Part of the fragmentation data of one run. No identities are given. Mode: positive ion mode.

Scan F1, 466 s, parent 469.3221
200.955 15
216.916 10
225.056 10
226.115 10
226.961 12
245.122 30
254.894 10
262.930 34
283.173 100
283.201 29
284.195 14
284.959 17
288.922 16
289.057 11
294.915 26
300.886 16
305.038 11
314.823 11
317.914 12
329.167 13
347.798 11
413.383 16

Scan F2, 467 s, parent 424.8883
198.959 11
200.085 8
203.080 12
220.934 36
226.942 13
227.206 8
239.149 63
240.158 23
245.119 100
246.119 19
246.132 12
247.114 13
287.230 9
288.922 84
289.933 12
301.216 14
350.916 8
355.008 14
363.122 8
364.908 10
367.106 9
423.358 10

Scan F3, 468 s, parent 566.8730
199.125 7
220.931 9
225.052 21
226.950 100
226.982 7
242.921 8
242.932 7
294.941 11
327.015 8
331.916 7
361.027 12
362.024 7
362.923 34
362.927 49
362.954 16
371.220 9
429.012 7
430.920 27
430.966 7
450.809 7
498.825 7
564.629 7

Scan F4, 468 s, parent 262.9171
194.961 16
197.024 16
201.046 18
203.026 23
203.072 100
204.076 19
204.982 9
206.209 7
209.115 14
209.148 12
216.038 16
220.916 16
221.084 18
223.948 10
245.087 15
246.117 7
257.838 6

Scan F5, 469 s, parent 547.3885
211.022 10
216.925 9
220.931 6
225.056 6
226.889 5
226.953 29
272.977 5
301.810 5
305.040 5
305.140 100
305.168 15
306.142 18
307.143 5
323.154 22
381.818 5
382.996 5
472.869 5
489.816 6
507.820 6
521.870 5
522.061 5
530.859 5

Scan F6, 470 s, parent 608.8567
200.955 71
200.975 14
226.952 86
226.975 15
268.907 12
272.938 20
284.996 14
288.932 18
306.901 15
308.914 14
328.961 20
333.899 13
336.928 100
356.896 19
388.874 19
404.911 13
404.927 17
406.975 14
414.882 17
540.888 18
586.854 15
591.367 15

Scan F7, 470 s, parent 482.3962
226.970 17
243.893 8
262.924 8
274.965 9
283.174 100
283.226 8
284.173 17
288.921 17
302.211 8
304.887 11
314.825 10
327.012 8
347.960 8
354.807 8
366.971 12
370.855 8
395.367 11
399.184 9
425.885 9
433.988 8
465.414 8
480.306 8

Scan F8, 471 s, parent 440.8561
195.125 17
198.961 18
222.868 19
226.948 53
236.977 100
239.150 93
241.154 28
250.151 21
259.199 28
262.929 21
262.996 23
282.317 24
306.888 21
306.915 20
323.234 18
327.894 34
355.251 18
356.195 20
373.888 21
409.942 21
412.975 28
431.222 23

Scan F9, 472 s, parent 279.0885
196.921 9
196.994 9
199.032 10
201.047 100
202.050 22
202.999 27
203.072 27
204.004 17
219.055 87
221.066 10
223.027 10
224.214 9
225.062 13
226.876 11
228.099 10
236.051 9
238.043 11
250.177 20
253.174 9
259.147 10
262.147 10
266.920 11

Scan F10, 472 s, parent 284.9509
198.950 56
203.076 46
211.074 56
215.972 54
216.053 35
222.185 50
225.161 44
227.093 73
227.928 37
229.136 54
231.087 37
233.191 38
239.152 54
243.107 44
244.901 46
251.177 100
251.190 50
252.167 40
254.213 46
269.304 75
270.242 48
274.075 44

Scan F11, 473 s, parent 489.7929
200.963 19
216.928 40
221.155 20
226.949 100
260.176 19
267.806 20
268.950 21
275.890 19
288.926 77
315.272 22
327.272 20
337.993 22
353.914 19
354.006 20
354.826 23
356.902 34
362.868 22
394.996 20
409.793 20
414.868 24
422.874 20
446.269 20

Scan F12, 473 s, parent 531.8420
198.957 13
200.949 32
216.923 18
218.924 15
226.953 100
226.965 44
230.971 16
294.951 21
297.260 13
308.804 15
327.008 15
329.213 25
331.920 14
334.905 16
388.883 15
419.967 13
467.838 16
471.806 22
471.831 15
489.805 17
490.806 20
503.894 15

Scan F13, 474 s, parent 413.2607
203.093 42
204.074 23
207.959 23
218.864 22
220.934 35
220.942 36
220.982 25
225.043 58
229.883 25
276.934 25
278.899 38
298.690 31
312.035 26
314.880 25
316.950 24
319.286 37
380.706 29
387.999 25
392.884 23
395.368 35
411.232 23
413.263 100

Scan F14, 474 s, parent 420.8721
204.921 23
205.088 30
218.859 28
224.870 23
225.055 38
226.895 38
226.951 100
254.938 22
258.975 21
260.154 21
260.885 21
263.202 23
270.985 22
274.917 23
284.932 39
284.975 23
304.927 24
310.045 25
322.953 40
322.965 40
324.964 31
354.997 23

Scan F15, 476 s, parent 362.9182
198.991 12
225.054 69
226.049 12
226.952 100
226.992 13
248.152 11
251.047 14
255.082 11
261.885 11
264.883 11
265.911 11
273.947 17
275.896 22
280.007 11
296.872 11
303.895 13
320.008 11
322.914 12
323.008 11
325.309 11
326.199 11
327.267 12

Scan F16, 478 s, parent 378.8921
195.123 98
204.936 28
208.884 89
212.897 22
226.892 29
226.908 25
236.883 31
240.905 40
241.042 25
243.938 23
243.958 29
246.931 23
248.908 26
248.995 23
264.988 29
291.907 26
295.929 56
304.961 23
313.077 24
322.956 24
334.134 27
337.978 100

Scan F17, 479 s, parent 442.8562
194.944 24
219.171 44
223.158 28
225.872 27
226.951 100
229.037 25
238.913 42
247.943 29
270.954 25
288.966 43
295.132 26
305.853 28
316.891 27
334.960 26
340.926 25
341.888 29
346.970 37
382.321 28
412.969 30
413.028 26
441.314 41
441.354 26

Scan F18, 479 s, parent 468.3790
195.121 44
202.866 21
223.122 22
226.895 36
226.946 39
245.119 84
249.157 23
255.080 22
263.256 23
267.090 22
283.178 100
285.999 26
288.914 36
289.783 38
294.922 35
301.177 22
303.933 36
330.909 34
340.985 32
368.918 23
413.265 28
431.088 25

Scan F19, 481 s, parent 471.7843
198.948 29
200.951 100
200.972 25
208.880 27
226.894 26
226.948 41
255.917 20
268.901 18
283.178 18
288.825 15
294.914 30
308.841 15
309.819 14
316.872 16
327.292 14
336.929 18
341.209 15
358.914 24
382.940 16
393.901 19
469.325 28
469.340 16

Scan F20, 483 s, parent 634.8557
216.921 9
226.952 100
239.903 8
247.025 11
267.923 9
268.901 9
274.892 9
288.920 8
294.921 15
294.941 9
311.946 10
324.899 13
362.930 40
363.929 10
386.180 10
423.828 11
430.917 29
431.907 10
454.907 10
498.840 16
498.950 9
632.424 11

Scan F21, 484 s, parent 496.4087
222.112 6
225.060 13
226.953 100
226.971 14
227.957 10
232.914 7
255.973 7
266.915 6
278.904 7
283.094 6
283.175 40
285.181 8
288.924 12
293.048 10
326.843 6
331.841 6
361.024 40
362.119 7
362.929 24
373.918 7
430.835 8
494.561 12

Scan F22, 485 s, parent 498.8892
217.875 4
225.042 6
225.054 14
226.953 100
226.982 9
228.956 5
280.913 7
283.174 18
293.040 8
294.040 5
294.919 5
294.946 4
322.946 11
331.923 6
333.922 4
334.939 4
337.805 5
362.869 5
362.929 7
378.916 6
395.854 5
430.829 4

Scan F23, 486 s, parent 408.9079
195.124 100
195.140 21
200.952 10
220.936 10
225.053 18
226.955 18
244.951 10
250.179 27
252.999 16
273.931 10
275.143 10
279.175 13
306.894 11
316.962 11
340.935 10
343.140 10
344.129 17
367.004 18
379.027 15
393.203 10
393.333 12
403.271 12

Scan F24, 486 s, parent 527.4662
201.111 10
222.904 11
226.954 56
227.183 11
256.965 24
265.182 11
267.884 10
272.946 15
275.928 13
303.959 11
327.200 100
327.218 23
328.207 22
333.032 19
334.904 12
334.943 11
336.834 12
364.135 10
371.052 12
456.994 11
487.014 16
497.802 14

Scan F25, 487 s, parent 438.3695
226.961 6
232.908 12
239.148 100
244.113 7
283.210 8
288.919 11
300.888 12
300.919 7
301.883 8
304.958 22
304.964 17
306.133 14
316.956 11
331.063 7
343.000 11
350.954 7
371.153 7
389.856 7
405.321 8
421.350 10
426.024 7
436.291 7

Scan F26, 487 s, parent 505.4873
198.952 38
200.946 51
210.918 35
225.050 39
226.953 100
254.898 29
258.931 44
262.891 40
280.978 29
300.895 78
300.910 39
304.901 49
313.903 29
368.885 43
380.981 31
388.000 41
390.905 41
391.936 36
409.849 33
426.982 30
427.887 43
467.318 36

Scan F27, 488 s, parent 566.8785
218.921 6
225.053 8
226.055 10
226.951 100
227.962 7
243.942 6
265.050 6
288.151 6
293.036 7
294.921 5
294.937 13
294.965 8
303.895 5
310.911 10
317.968 5
361.030 8
362.925 59
364.763 5
371.291 5
430.922 21
430.939 7
454.895 6

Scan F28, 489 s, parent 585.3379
226.951 100
232.971 10
238.922 10
254.977 7
262.923 12
265.951 8
267.100 8
288.918 15
294.911 10
310.957 13
324.898 7
341.735 8
371.235 23
378.903 10
382.923 10
418.866 8
424.875 9
426.954 8
427.897 9
446.886 11
448.868 9
542.773 9

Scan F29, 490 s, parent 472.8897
198.953 19
200.956 71
208.873 15
226.885 13
226.942 20
268.936 21
270.977 14
278.888 20
278.903 25
294.920 100
295.912 17
295.937 15
308.908 19
332.908 20
336.931 17
340.954 13
346.070 13
381.816 15
400.895 13
407.023 22
416.901 13
459.283 17

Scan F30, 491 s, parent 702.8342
226.950 100
226.974 10
227.956 8
232.911 6
242.883 7
242.931 13
272.936 7
274.912 6
294.911 6
304.962 9
361.031 9
362.929 21
398.830 7
407.293 8
409.312 22
430.919 30
444.903 7
457.891 8
498.899 13
525.869 7
534.915 7
566.914 13

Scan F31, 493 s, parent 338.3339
196.921 23
208.135 30
211.109 25
218.943 25
225.056 24
225.159 21
236.875 22
239.979 22
250.938 21
254.894 43
262.961 21
265.245 24
279.269 20
280.868 23
280.896 25
282.983 22
303.306 25
307.925 22
311.043 21
321.222 28
321.315 61
338.338 100

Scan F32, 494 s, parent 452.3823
195.122 10
198.959 9
204.965 8
216.928 11
220.934 7
226.899 7
238.910 7
239.148 100
242.947 7
247.133 8
268.192 7
286.920 11
288.927 7
308.903 11
320.101 8
337.858 7
337.942 8
346.954 10
375.005 7
385.176 8
393.247 7
404.286 8

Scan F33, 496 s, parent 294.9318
196.997 9
198.941 10
203.074 18
203.087 12
203.936 12
214.883 12
221.123 12
225.012 12
225.051 11
225.072 9
226.056 10
226.953 100
226.965 41
229.034 10
235.208 7
236.138 14
251.987 10
253.023 12
262.147 13
266.878 12
280.142 10
293.197 12

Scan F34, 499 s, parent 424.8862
203.069 19
220.936 28
220.952 7
224.968 6
226.953 8
239.148 43
239.256 6
245.077 6
245.117 100
246.123 16
263.137 5
288.920 52
314.967 6
317.071 5
329.926 9
330.843 6
331.911 9
355.008 11
357.141 6
357.172 7
365.296 9
398.872 6

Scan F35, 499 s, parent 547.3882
211.019 5
211.028 7
225.059 7
226.954 25
227.047 5
262.918 10
288.919 6
294.938 6
305.139 100
323.148 17
323.881 5
327.066 5
336.802 11
341.960 5
381.802 5
398.827 5
412.979 7
471.797 11
478.929 6
485.858 5
489.804 16
502.907 10

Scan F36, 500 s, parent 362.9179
203.178 12
205.086 12
208.885 12
209.992 12
217.889 13
218.905 13
225.059 22
225.913 12
226.952 100
226.984 11
227.952 12
229.116 11
245.051 14
247.056 15
252.889 18
264.916 14
269.093 12
294.880 29
330.317 12
330.910 12
342.788 12
361.089 11

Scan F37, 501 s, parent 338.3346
197.894 29
198.182 24
200.952 24
203.067 22
208.878 46
208.889 40
225.054 100
235.048 19
249.875 19
254.889 21
254.928 20
269.269 22
272.944 20
277.862 22
278.035 22
280.978 20
281.263 19
303.143 20
320.334 28
321.319 31
323.206 24
325.003 24

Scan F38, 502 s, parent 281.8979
196.033 15
201.050 15
201.067 15
202.050 12
203.068 72
203.255 16
204.074 14
204.091 19
207.092 13
208.215 11
219.059 11
220.102 16
231.178 12
241.097 15
248.126 13
250.177 43
250.255 13
252.196 14
265.113 12
279.106 13
280.101 100
280.135 19

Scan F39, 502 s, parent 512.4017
226.938 28
226.952 100
229.216 23
237.224 21
239.143 25
242.927 23
244.952 35
278.899 16
306.894 54
310.812 20
310.934 20
327.203 27
327.215 31
328.205 21
336.800 35
348.873 22
352.817 21
354.804 27
381.809 39
444.877 25
471.782 32
489.809 31

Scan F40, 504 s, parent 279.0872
197.093 8
201.047 100
201.057 28
201.070 7
202.048 8
203.000 22
203.074 23
204.081 6
205.033 6
209.150 7
218.986 7
219.047 11
219.057 16
219.943 6
220.039 7
220.935 14
237.906 6
247.006 8
249.128 7
249.203 7
250.165 7
277.227 7

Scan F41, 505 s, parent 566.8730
200.956 12
220.934 7
220.938 10
225.057 13
226.952 100
265.044 6
269.254 6
288.937 5
294.929 11
294.960 6
327.020 6
341.900 8
361.021 6
362.930 42
362.959 6
371.233 10
373.938 7
430.836 6
430.858 10
430.910 30
472.787 8
472.944 6

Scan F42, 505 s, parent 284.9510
194.946 38
201.930 50
204.096 45
214.912 61
216.112 34
223.106 36
223.118 79
224.092 55
225.056 38
240.081 34
240.983 38
243.210 38
245.981 100
246.133 41
251.200 45
252.157 41
257.226 30
260.161 54
268.140 52
270.285 34
283.169 41
283.200 45

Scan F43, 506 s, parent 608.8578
198.955 18
200.952 50
225.047 14
226.951 100
242.925 23
253.945 15
267.097 20
272.944 18
288.927 36
309.284 16
336.921 49
337.924 18
355.070 21
356.911 21
362.922 27
404.892 20
404.912 75
406.839 22
406.928 17
414.118 15
430.907 25
447.018 21

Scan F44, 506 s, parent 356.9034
213.085 13
213.939 15
220.932 100
220.948 13
225.037 14
238.906 14
238.943 35
244.910 15
259.007 13
262.227 19
278.086 16
278.140 19
285.984 13
288.913 32
288.945 17
293.170 16
303.300 16
329.922 13
338.333 15
340.353 14
355.208 16
355.225 18

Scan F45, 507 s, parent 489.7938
207.006 23
216.924 95
226.942 80
226.953 71
254.983 33
255.979 38
284.959 73
288.916 61
288.930 100
289.979 25
296.809 23
306.993 29
327.815 26
341.794 27
399.796 23
405.109 28
408.848 24
412.775 30
419.067 27
439.058 34
441.901 30
471.792 35

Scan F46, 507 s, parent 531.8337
200.949 27
212.949 20
218.922 24
226.953 100
258.918 22
258.931 22
262.921 25
288.926 31
294.800 18
320.959 21
327.010 20
329.203 22
329.218 31
329.241 22
330.912 49
381.811 22
398.911 21
406.922 18
467.833 18
471.789 18
485.849 35
489.822 30

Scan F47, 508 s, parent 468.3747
202.993 12
203.028 12
220.933 14
226.956 19
245.119 36
245.150 18
246.121 28
262.922 31
262.954 17
262.973 11
267.098 11
281.926 11
283.175 100
284.182 11
303.928 14
320.931 11
330.966 20
341.908 10
398.844 24
434.757 13
445.771 12
451.360 11

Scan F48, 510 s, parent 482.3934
195.125 8
208.977 9
213.120 8
226.945 7
243.162 7
248.898 7
254.975 7
262.929 8
283.175 100
288.921 12
301.139 14
322.661 8
334.826 10
342.947 8
345.072 10
350.951 16
393.873 7
414.933 10
447.023 8
447.344 10
467.023 7
480.252 8

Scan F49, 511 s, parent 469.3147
194.932 31
206.958 17
226.952 25
245.119 25
245.135 18
266.950 22
268.097 17
268.907 17
270.952 17
272.944 18
277.929 33
283.173 100
283.206 34
284.186 39
285.014 18
288.925 21
294.918 28
298.801 19
318.790 18
343.126 25
443.924 18
446.829 17

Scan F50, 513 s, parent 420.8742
195.125 23
197.018 24
198.948 23
214.894 23
216.922 28
219.143 20
220.939 39
226.955 100
232.919 36
239.146 34
239.159 21
269.025 21
272.945 29
274.960 20
286.968 34
304.029 22
304.969 23
305.070 20
319.967 27
322.958 43
336.933 23
355.013 28

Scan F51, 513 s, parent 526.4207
198.956 27
225.053 17
226.958 31
248.891 20
252.930 14
284.185 17
303.815 13
307.941 13
327.181 19
327.200 100
327.229 17
328.201 16
328.216 31
334.933 13
384.794 11
387.987 18
389.896 11
394.883 11
411.864 13
457.085 11
467.804 16
526.422 21

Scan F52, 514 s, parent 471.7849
200.953 100
204.989 8
208.885 12
208.903 14
226.947 14
227.213 9
241.987 8
251.869 16
261.248 15
262.986 9
267.013 9
270.952 8
284.183 18
284.962 11
294.919 12
336.926 14
349.962 10
352.843 9
371.793 10
373.835 9
432.275 9
469.328 60

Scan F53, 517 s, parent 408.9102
195.110 25
195.123 100
195.150 16
201.128 14
202.986 12
203.065 12
206.152 11
215.981 12
225.058 12
272.943 39
273.943 18
275.272 14
279.160 17
288.930 14
305.033 12
305.980 12
311.038 16
319.980 12
320.944 20
322.909 14
365.889 14
393.358 14

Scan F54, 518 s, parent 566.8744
216.922 10
218.921 12
225.054 14
226.950 100
244.003 8
281.924 11
288.923 10
294.884 15
294.938 34
332.932 8
338.964 11
361.028 18
362.931 68
366.988 11
371.111 8
384.926 12
430.824 8
430.899 17
430.916 36
452.902 10
477.793 10
523.899 8

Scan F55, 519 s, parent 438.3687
239.149 100
240.161 21
242.284 8
260.088 12
262.925 14
275.939 9
276.964 8
288.924 8
303.023 8
304.897 10
322.873 10
322.887 9
324.945 8
333.936 8
340.895 8
342.985 23
370.897 8
370.961 9
372.877 11
398.346 8
399.095 8
436.356 9

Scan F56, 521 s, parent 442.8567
216.925 27
220.198 31
226.948 100
238.910 76
239.142 26
255.976 54
258.969 27
260.895 57
262.911 26
306.891 36
316.047 27
345.156 31
351.249 29
358.983 31
370.928 26
379.811 26
395.022 31
398.362 29
400.836 38
412.972 28
428.302 31
441.304 97

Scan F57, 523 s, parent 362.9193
197.128 10
201.017 9
203.053 13
206.887 9
225.055 26
226.949 100
228.893 11
229.141 11
232.958 10
242.187 8
245.121 10
263.870 10
265.908 8
285.254 8
289.984 9
295.959 17
308.927 9
317.038 12
322.914 10
325.097 9
360.318 10
361.211 8

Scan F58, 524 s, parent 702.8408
204.886 8
216.932 9
226.953 100
227.954 15
267.172 11
284.958 8
284.989 10
285.818 11
288.923 14
296.966 10
300.884 8
332.717 8
362.995 8
409.910 10
424.901 8
430.897 20
430.914 28
430.937 13
457.895 13
498.820 8
544.036 10
566.903 12

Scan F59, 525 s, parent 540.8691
200.953 68
220.889 15
226.950 37
246.980 10
254.882 11
282.974 10
288.919 15
297.802 16
313.044 11
316.877 11
327.202 49
328.202 15
334.921 16
336.928 100
362.929 24
388.898 17
391.799 11
404.904 16
404.922 28
431.930 13
432.793 11
479.245 16

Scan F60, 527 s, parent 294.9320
199.056 24
200.909 22
203.076 23
209.093 32
219.120 23
221.110 43
221.130 19
223.998 29
225.054 38
225.067 25
226.187 13
226.952 100
232.941 21
235.128 25
247.028 15
248.876 14
264.184 26
267.080 22
274.174 17
274.719 29
278.084 25
293.097 23
